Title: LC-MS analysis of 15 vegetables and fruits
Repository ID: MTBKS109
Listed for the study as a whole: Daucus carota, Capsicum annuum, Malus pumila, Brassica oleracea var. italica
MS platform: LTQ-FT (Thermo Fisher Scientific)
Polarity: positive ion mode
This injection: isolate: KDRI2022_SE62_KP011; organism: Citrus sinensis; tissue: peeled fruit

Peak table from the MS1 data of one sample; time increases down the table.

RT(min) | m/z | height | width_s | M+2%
25.82 | 253.128 | 7.5e4 | 18 | -
25.82 | 298.186 | 4.3e4 | 18 | -
25.82 | 819.217 | 2.2e4 | 23 | -
25.82 | 275.110 | 2.2e4 | 18 | -
25.87 | 435.149 | 7.0e4 | 15 | -
25.87 | 234.097 | 3.3e4 | 27 | -
25.87 | 519.222 | 2.8e4 | 23 | -
25.94 | 328.160 | 5.1e4 | 19 | -
25.94 | 670.715 | 1.7e4 | 35 | -
26.02 | 312.165 | 4.8e4 | 20 | -
26.02 | 305.063 | 4.4e4 | 20 | -
26.02 | 289.089 | 3.5e4 | 20 | -
26.02 | 964.818 | 2.9e4 | 21 | -
26.02 | 384.222 | 2.3e4 | 17 | -
26.09 | 750.985 | 1.5e4 | 89 | -
26.16 | 315.118 | 3.5e4 | 16 | -
26.16 | 1124.100 | 1.5e4 | 28 | -
26.22 | 270.154 | 3.9e4 | 16 | -
26.22 | 748.643 | 3.0e4 | 129 | -
26.22 | 613.691 | 2.0e4 | 111 | -
26.22 | 212.091 | 2.0e4 | 32 | -
26.29 | 796.271 | 1.0e5 | 60 | -
26.29 | 817.200 | 1.7e4 | 33 | -
26.35 | 761.232 | 3.1e4 | 46 | -
26.35 | 674.483 | 3.1e4 | 185 | -
26.35 | 629.188 | 2.1e4 | 32 | -
26.38 | 481.104 | 3.5e4 | 11 | -
26.38 | 779.244 | 2.7e4 | 46 | -
26.38 | 365.108 | 1.8e4 | 33 | -
26.42 | 649.218 | 8.5e4 | 16 | -
26.42 | 819.210 | 3.3e4 | 15 | -
26.42 | 803.241 | 2.7e4 | 12 | -
26.42 | 670.706 | 1.8e4 | 26 | -
26.47 | 234.097 | 5.2e4 | 17 | -
26.47 | 264.053 | 1.5e4 | 45 | -
26.71 | 875.885 | 4.0e4 | 19 | -
26.71 | 847.068 | 1.5e4 | 46 | -
26.71 | 217.125 | 8.8e3 | 126 | -
26.79 | 292.102 | 7.3e4 | 25 | -
26.79 | 212.092 | 3.3e4 | 20 | -
26.79 | 274.092 | 2.7e4 | 20 | -
26.79 | 967.417 | 2.1e4 | 53 | -
26.79 | 839.165 | 1.4e4 | 87 | -
26.79 | 325.210 | 9.2e3 | 223 | -
26.87 | 941.903 | 4.4e4 | 26 | -
26.87 | 747.089 | 3.3e4 | 53 | -
26.96 | 1007.925 | 1.1e5 | 22 | -
27.07 | 964.825 | 2.7e4 | 78 | -
27.25 | 734.615 | 1.0e5 | 21 | -
27.25 | 352.160 | 4.0e4 | 22 | -
27.25 | 374.141 | 2.4e4 | 37 | -
27.25 | 339.140 | 1.8e4 | 41 | -
27.25 | 397.216 | 1.8e4 | 33 | -
27.25 | 274.007 | 1.2e4 | 126 | -
27.33 | 614.036 | 7.4e3 | 28 | -
27.51 | 448.144 | 7.0e4 | 20 | -
27.51 | 675.318 | 1.4e4 | 70 | -
27.60 | 435.124 | 2.7e4 | 25 | -
27.60 | 750.987 | 1.4e4 | 54 | -
27.60 | 841.120 | 1.4e4 | 26 | -
27.67 | 382.170 | 8.7e4 | 29 | -
27.67 | 216.123 | 6.6e4 | 792 | -
27.67 | 400.160 | 3.1e4 | 26 | -
27.67 | 420.125 | 1.8e4 | 44 | -
27.76 | 380.148 | 5.6e4 | 49 | -
27.76 | 309.075 | 1.2e4 | 40 | -
27.76 | 411.073 | 9.7e3 | 39 | -
27.84 | 312.129 | 3.7e4 | 39 | -
27.84 | 614.307 | 3.5e4 | 53 | -
27.84 | 247.128 | 2.8e4 | 30 | -
27.84 | 751.766 | 1.3e4 | 55 | -
27.92 | 393.102 | 4.2e4 | 84 | -
27.92 | 207.159 | 1.0e4 | 123 | -
28.00 | 207.050 | 3.3e4 | 49 | -
28.00 | 224.076 | 3.0e4 | 34 | -
28.00 | 282.154 | 3.0e4 | 19 | -
28.00 | 676.599 | 1.5e4 | 120 | -
28.00 | 670.713 | 1.5e4 | 125 | -
28.00 | 846.064 | 1.5e4 | 53 | -
28.08 | 472.167 | 2.2e4 | 24 | -
28.08 | 294.264 | 1.2e4 | 145 | -
28.24 | 673.645 | 7.9e3 | 48 | -
28.33 | 574.199 | 6.6e4 | 24 | -
28.33 | 428.139 | 4.2e4 | 48 | -
28.33 | 411.113 | 3.9e4 | 48 | -
28.33 | 449.068 | 2.0e4 | 62 | -
28.33 | 433.094 | 2.0e4 | 38 | -
28.48 | 523.227 | 3.2e4 | 13 | -
28.48 | 289.056 | 1.6e4 | 38 | -
28.63 | 444.186 | 1.7e4 | 48 | -
28.68 | 428.211 | 7.9e4 | 34 | -
28.68 | 659.263 | 2.0e4 | 35 | -
28.74 | 307.102 | 1.3e4 | 24 | -
28.80 | 589.248 | 3.5e4 | 24 | -
28.80 | 654.252 | 2.6e4 | 34 | -
28.87 | 607.258 | 1.2e5 | 36 | -
28.87 | 645.215 | 7.3e4 | 45 | -
28.87 | 328.139 | 6.4e4 | 39 | -
28.87 | 265.143 | 4.2e4 | 40 | -
28.95 | 322.212 | 8.9e4 | 16 | -
28.95 | 492.182 | 4.6e4 | 42 | -
29.13 | 289.092 | 1.5e4 | 40 | -
29.22 | 485.210 | 4.2e4 | 35 | -
29.22 | 839.166 | 3.9e4 | 43 | -
29.22 | 670.704 | 2.9e4 | 38 | -
29.30 | 750.203 | 1.2e5 | 29 | -
29.30 | 747.087 | 1.2e5 | 33 | -
29.30 | 612.646 | 1.1e5 | 43 | -
29.30 | 508.202 | 1.1e5 | 23 | -
29.30 | 671.964 | 1.0e5 | 29 | -
29.30 | 843.097 | 1.0e5 | 39 | -
29.30 | 964.826 | 9.8e4 | 34 | -
29.30 | 962.241 | 8.4e4 | 39 | -
29.30 | 748.644 | 7.5e4 | 48 | -
29.30 | 613.693 | 6.4e4 | 39 | -
29.30 | 967.421 | 5.0e4 | 43 | -
29.30 | 615.791 | 4.9e4 | 39 | -
29.30 | 346.148 | 4.7e4 | 18 | -
29.30 | 627.153 | 4.1e4 | 32 | -
29.38 | 420.126 | 6.6e4 | 29 | -
29.38 | 404.152 | 6.5e4 | 34 | -
29.38 | 482.200 | 3.2e4 | 39 | -
29.38 | 1120.631 | 2.6e4 | 36 | -
29.45 | 446.201 | 6.7e4 | 33 | -
29.52 | 400.197 | 7.3e4 | 32 | -
29.52 | 507.183 | 6.2e4 | 13 | -
29.52 | 397.195 | 3.3e4 | 52 | -
29.59 | 277.091 | 7.9e4 | 21 | -
29.59 | 333.057 | 6.4e4 | 42 | -
29.59 | 375.091 | 6.2e4 | 22 | -
29.59 | 611.178 | 4.6e4 | 32 | -
29.59 | 317.084 | 4.5e4 | 36 | -
29.59 | 654.253 | 2.8e4 | 34 | -
29.66 | 322.212 | 8.0e4 | 18 | -
29.66 | 307.102 | 2.9e4 | 24 | -
29.66 | 207.159 | 8.5e3 | 61 | -
29.73 | 384.114 | 8.7e4 | 28 | -
29.82 | 452.195 | 3.3e4 | 27 | -
29.82 | 316.085 | 1.6e4 | 71 | -
30.11 | 377.083 | 2.3e4 | 34 | -
30.11 | 361.111 | 2.0e4 | 33 | -
30.11 | 356.154 | 1.6e4 | 48 | -
30.20 | 332.115 | 4.2e4 | 48 | -
30.20 | 339.128 | 2.0e4 | 33 | -
30.37 | 265.176 | 3.1e4 | 26 | -
30.37 | 522.214 | 1.5e4 | 20 | -
30.47 | 638.210 | 2.6e4 | 31 | -
30.47 | 453.184 | 2.4e4 | 37 | -
30.54 | 614.313 | 2.9e4 | 21 | -
30.62 | 298.149 | 8.5e4 | 32 | -
30.62 | 655.241 | 6.5e4 | 22 | -
30.62 | 303.105 | 2.8e4 | 40 | -
30.62 | 319.079 | 2.8e4 | 34 | -
30.62 | 326.180 | 2.3e4 | 38 | -
30.62 | 327.106 | 1.3e4 | 41 | -
30.71 | 481.204 | 7.5e4 | 18 | -
30.71 | 506.187 | 1.3e4 | 31 | -
30.71 | 217.126 | 7.4e3 | 92 | -
30.77 | 370.171 | 7.8e4 | 30 | -
30.77 | 515.259 | 3.0e4 | 26 | -
30.77 | 391.100 | 2.7e4 | 26 | -
30.77 | 289.091 | 1.2e4 | 31 | -
30.83 | 504.189 | 6.4e4 | 26 | -
30.83 | 398.201 | 4.9e4 | 26 | -
30.83 | 380.191 | 3.5e4 | 34 | -
30.83 | 499.218 | 3.3e4 | 28 | -
30.83 | 748.639 | 2.8e4 | 20 | -
30.83 | 353.144 | 2.3e4 | 26 | -
30.83 | 373.076 | 1.9e4 | 37 | -
30.83 | 375.125 | 1.7e4 | 22 | -
30.91 | 612.234 | 2.5e4 | 49 | -
30.91 | 198.185 | 2.1e4 | 345 | -
30.91 | 839.157 | 1.4e4 | 51 | -
30.97 | 562.952 | 1.6e4 | 33 | -
31.05 | 446.147 | 3.3e4 | 20 | -
31.05 | 486.179 | 1.9e4 | 34 | -
31.05 | 291.106 | 1.6e4 | 26 | -
31.05 | 670.709 | 1.2e4 | 52 | -
31.05 | 451.141 | 1.1e4 | 60 | -
31.11 | 469.155 | 2.3e4 | 56 | -
31.11 | 436.342 | 1.3e4 | 176 | -
31.11 | 451.149 | 9.1e3 | 38 | -
31.18 | 392.100 | 2.9e4 | 21 | -
31.18 | 1120.616 | 1.7e4 | 21 | -
31.18 | 229.155 | 1.7e4 | 30 | -
31.18 | 749.417 | 9.7e3 | 44 | -
31.26 | 469.228 | 2.2e4 | 21 | -
31.26 | 436.338 | 9.1e3 | 76 | -
31.32 | 505.160 | 2.3e4 | 28 | -
31.39 | 261.144 | 3.3e4 | 17 | -
31.39 | 357.116 | 8.8e3 | 18 | -
31.46 | 512.285 | 5.8e4 | 57 | -
31.46 | 332.133 | 3.3e4 | 35 | -
31.55 | 613.690 | 2.4e4 | 90 | -
31.64 | 670.713 | 1.7e4 | 41 | -
31.71 | 708.263 | 5.2e4 | 19 | -
31.71 | 314.105 | 5.0e4 | 19 | -
31.71 | 439.207 | 3.3e4 | 24 | -
31.71 | 671.964 | 3.0e4 | 99 | -
31.71 | 466.204 | 1.8e4 | 29 | -
31.78 | 839.164 | 2.0e4 | 58 | -
31.78 | 493.155 | 1.9e4 | 24 | -
31.87 | 373.076 | 2.9e4 | 39 | -
31.87 | 631.276 | 1.8e4 | 47 | -
31.95 | 329.155 | 3.9e4 | 21 | -
32.04 | 428.191 | 6.4e4 | 26 | -
32.04 | 195.087 | 1.7e4 | 205 | -
32.04 | 631.287 | 1.3e4 | 59 | -
32.04 | 199.029 | 5.9e3 | 31 | -
32.12 | 612.645 | 3.5e4 | 167 | -
32.12 | 748.642 | 3.1e4 | 93 | -
32.12 | 1120.609 | 1.6e4 | 50 | -
32.21 | 518.179 | 3.6e4 | 25 | -
32.21 | 229.154 | 3.4e4 | 29 | -
32.21 | 484.217 | 3.3e4 | 25 | -
32.30 | 513.208 | 7.0e4 | 18 | -
32.30 | 964.830 | 2.8e4 | 141 | -
32.30 | 289.091 | 1.1e4 | 53 | -
32.37 | 370.170 | 7.7e4 | 26 | -
32.37 | 488.175 | 6.4e4 | 28 | -
32.37 | 335.133 | 5.9e4 | 26 | -
32.37 | 782.249 | 4.4e4 | 28 | -
32.37 | 353.144 | 4.0e4 | 26 | -
32.37 | 391.099 | 3.4e4 | 17 | -
32.37 | 398.201 | 3.2e4 | 21 | -
32.37 | 375.126 | 2.9e4 | 17 | -
32.37 | 391.283 | 2.5e4 | 498 | -
32.43 | 949.281 | 9.6e4 | 20 | -
32.43 | 307.102 | 5.7e4 | 31 | -
32.50 | 492.189 | 5.5e4 | 25 | -
32.56 | 478.174 | 5.3e4 | 19 | -
32.56 | 217.126 | 5.8e3 | 16 | -
32.62 | 342.175 | 5.0e4 | 27 | -
32.62 | 500.285 | 3.6e4 | 51 | -
32.62 | 359.228 | 1.8e4 | 19 | -
32.70 | 513.196 | 7.0e4 | 25 | -
32.70 | 710.285 | 6.9e4 | 25 | -
32.70 | 357.081 | 6.2e4 | 42 | -
32.70 | 374.109 | 2.4e4 | 20 | -
32.70 | 367.150 | 2.3e4 | 20 | -
32.76 | 265.154 | 6.3e4 | 16 | -
32.76 | 472.241 | 2.5e4 | 20 | -
32.76 | 199.029 | 6.7e3 | 21 | -
32.82 | 658.236 | 4.8e4 | 17 | -
32.82 | 376.170 | 9.4e3 | 20 | -
32.89 | 631.327 | 3.2e4 | 18 | -
32.89 | 294.263 | 1.2e4 | 230 | -
32.97 | 571.248 | 7.5e4 | 18 | -
32.97 | 448.193 | 6.2e4 | 26 | -
32.97 | 406.207 | 3.4e4 | 27 | -
32.97 | 360.148 | 3.3e4 | 26 | -
32.97 | 361.148 | 1.9e4 | 22 | -
32.97 | 261.144 | 1.3e4 | 18 | -
33.05 | 358.086 | 8.0e3 | 23 | -
33.05 | 227.982 | 5.9e3 | 38 | -
33.12 | 588.802 | 4.4e4 | 17 | -
33.12 | 419.181 | 3.4e4 | 21 | -
33.12 | 747.090 | 3.3e4 | 160 | -
33.12 | 698.232 | 3.1e4 | 12 | -
33.12 | 786.163 | 1.8e4 | 24 | -
33.12 | 350.090 | 1.7e4 | 65 | -
33.12 | 218.138 | 6.5e3 | 30 | -
33.20 | 552.229 | 7.8e4 | 23 | -
33.20 | 573.157 | 5.2e4 | 23 | -
33.20 | 557.184 | 4.9e4 | 23 | -
33.20 | 640.260 | 2.5e4 | 21 | -
33.20 | 959.681 | 1.9e4 | 49 | -
33.20 | 385.092 | 1.1e4 | 31 | -
33.26 | 538.194 | 6.4e4 | 17 | -
33.26 | 325.210 | 7.8e3 | 68 | -
33.32 | 371.167 | 4.2e4 | 44 | -
33.32 | 561.274 | 3.1e4 | 12 | -
33.32 | 427.194 | 1.4e4 | 12 | -
33.36 | 602.244 | 4.0e4 | 19 | -
33.36 | 387.141 | 2.8e4 | 31 | -
33.41 | 903.274 | 4.5e4 | 16 | -
33.41 | 574.175 | 3.6e4 | 27 | -
33.41 | 448.253 | 3.4e4 | 23 | -
33.41 | 326.144 | 2.2e4 | 23 | -
33.41 | 375.223 | 1.7e4 | 11 | -
33.41 | 241.143 | 1.5e4 | 23 | -
33.46 | 420.222 | 7.3e4 | 23 | -
33.46 | 1035.281 | 4.4e4 | 13 | -
33.46 | 441.151 | 2.1e4 | 11 | -
33.46 | 385.185 | 1.6e4 | 16 | -
33.51 | 364.269 | 3.8e4 | 26 | -
33.58 | 276.107 | 4.7e4 | 21 | -
33.58 | 394.243 | 3.8e4 | 36 | -
33.65 | 697.364 | 8.8e4 | 13 | -
33.65 | 483.161 | 7.8e4 | 29 | -
33.65 | 469.226 | 1.3e4 | 61 | -
33.72 | 427.210 | 7.7e4 | 32 | -
33.80 | 490.264 | 6.1e4 | 32 | -
33.80 | 768.332 | 6.1e4 | 24 | -
33.80 | 306.170 | 5.6e4 | 35 | -
33.87 | 589.249 | 1.0e5 | 24 | -
33.87 | 535.192 | 7.3e4 | 16 | -
33.87 | 480.199 | 4.1e4 | 24 | -
33.87 | 555.218 | 3.6e4 | 16 | -
33.87 | 751.767 | 3.2e4 | 52 | -
33.94 | 467.206 | 4.3e4 | 19 | -
33.94 | 546.214 | 3.3e4 | 24 | -
33.94 | 670.709 | 2.9e4 | 28 | -
33.98 | 839.166 | 2.7e4 | 30 | -
33.98 | 547.229 | 1.3e4 | 13 | -
34.04 | 615.275 | 5.1e4 | 18 | -
34.04 | 567.255 | 4.2e4 | 14 | -
34.09 | 571.249 | 1.2e5 | 17 | -
34.09 | 959.672 | 4.8e4 | 48 | -
34.09 | 403.218 | 4.7e4 | 14 | -
34.16 | 402.157 | 3.2e4 | 20 | -
34.23 | 307.102 | 4.0e4 | 36 | -
34.32 | 612.646 | 9.5e4 | 42 | -
34.32 | 964.827 | 7.9e4 | 63 | -
34.32 | 843.098 | 7.6e4 | 40 | -
34.32 | 306.170 | 6.3e4 | 18 | -
34.32 | 674.482 | 5.8e4 | 70 | -
34.32 | 847.070 | 4.6e4 | 48 | -
34.32 | 615.792 | 4.5e4 | 70 | -
34.32 | 368.586 | 4.1e4 | 30 | -
34.32 | 846.070 | 3.9e4 | 62 | -
34.38 | 403.196 | 5.2e4 | 22 | -
34.38 | 326.123 | 5.2e4 | 25 | -
34.38 | 483.170 | 2.6e4 | 23 | -
34.38 | 198.185 | 1.8e4 | 18 | -
34.46 | 315.071 | 9.4e4 | 39 | -
34.46 | 469.231 | 2.6e4 | 16 | -
34.59 | 967.409 | 4.9e4 | 22 | -
34.59 | 613.690 | 4.8e4 | 84 | -
34.59 | 847.062 | 2.8e4 | 38 | -
34.59 | 651.246 | 2.5e4 | 25 | -
34.63 | 516.899 | 1.0e5 | 13 | -
34.63 | 517.098 | 5.0e4 | 25 | -
34.63 | 367.148 | 3.6e4 | 13 | -
34.70 | 469.226 | 4.3e4 | 13 | -
34.75 | 357.081 | 1.1e5 | 39 | -
34.75 | 404.117 | 3.5e4 | 14 | -
34.75 | 374.107 | 3.1e4 | 33 | -
34.80 | 452.194 | 1.0e5 | 14 | -
34.80 | 387.091 | 8.0e4 | 25 | -
34.80 | 641.252 | 2.6e4 | 24 | -
34.80 | 490.265 | 2.4e4 | 13 | -
34.94 | 741.221 | 6.6e4 | 13 | -
34.94 | 344.181 | 3.0e4 | 27 | -
34.94 | 325.113 | 2.6e4 | 39 | -
35.02 | 360.165 | 6.5e4 | 28 | -
35.02 | 501.210 | 2.7e4 | 19 | -
35.02 | 622.252 | 2.3e4 | 40 | -
35.02 | 326.144 | 1.8e4 | 23 | -
35.10 | 465.197 | 8.1e4 | 23 | -
35.17 | 926.297 | 6.8e4 | 19 | -
35.24 | 317.120 | 1.1e5 | 18 | -
35.24 | 333.094 | 5.1e4 | 18 | -
35.24 | 550.216 | 3.0e4 | 27 | -
35.24 | 559.286 | 3.0e4 | 22 | -
35.24 | 839.164 | 2.4e4 | 73 | -
35.24 | 364.269 | 2.2e4 | 34 | -
35.33 | 428.191 | 5.7e4 | 26 | -
35.33 | 495.116 | 3.5e4 | 17 | -
35.33 | 338.181 | 1.5e4 | 32 | -
35.33 | 195.088 | 1.4e4 | 57 | -
35.40 | 757.218 | 1.1e5 | 26 | -
35.40 | 384.186 | 4.5e4 | 37 | -
35.40 | 431.227 | 3.9e4 | 17 | -
35.40 | 471.149 | 2.3e4 | 17 | -
35.46 | 465.159 | 2.6e4 | 19 | -
35.53 | 357.081 | 1.1e5 | 38 | -
35.53 | 703.290 | 9.9e4 | 23 | -
35.53 | 899.262 | 9.9e4 | 19 | -
35.53 | 403.196 | 9.2e4 | 23 | -
35.53 | 894.305 | 6.1e4 | 19 | -
35.53 | 307.102 | 5.1e4 | 37 | -
35.53 | 646.131 | 4.1e4 | 11 | -
35.53 | 420.222 | 3.4e4 | 19 | -
35.53 | 500.197 | 3.2e4 | 23 | -
35.53 | 223.133 | 2.0e4 | 15 | -
35.59 | 387.164 | 7.8e4 | 32 | -
35.59 | 369.154 | 3.2e4 | 28 | -
35.59 | 967.413 | 3.0e4 | 46 | -
35.59 | 339.071 | 2.5e4 | 29 | -
35.59 | 595.221 | 2.3e4 | 19 | -
35.59 | 375.092 | 2.2e4 | 19 | -
35.65 | 461.126 | 1.1e5 | 27 | -
35.65 | 477.100 | 1.0e5 | 27 | -
35.65 | 915.236 | 5.1e4 | 19 | -
35.65 | 698.382 | 4.3e4 | 15 | -
35.65 | 349.149 | 2.9e4 | 20 | -
35.65 | 372.184 | 2.5e4 | 23 | -
35.65 | 554.209 | 2.5e4 | 15 | -
35.65 | 421.133 | 1.5e4 | 23 | -
35.65 | 207.159 | 1.2e4 | 15 | -
35.71 | 427.156 | 4.3e4 | 16 | -
35.71 | 398.201 | 1.6e4 | 16 | -
35.79 | 295.129 | 8.1e4 | 22 | -
35.86 | 317.120 | 3.1e4 | 19 | -
35.95 | 762.318 | 1.3e5 | 20 | -
35.95 | 193.086 | 7.3e4 | 24 | -
35.95 | 395.130 | 6.3e4 | 24 | -
35.95 | 411.104 | 5.7e4 | 20 | -
35.95 | 347.170 | 3.8e4 | 20 | -
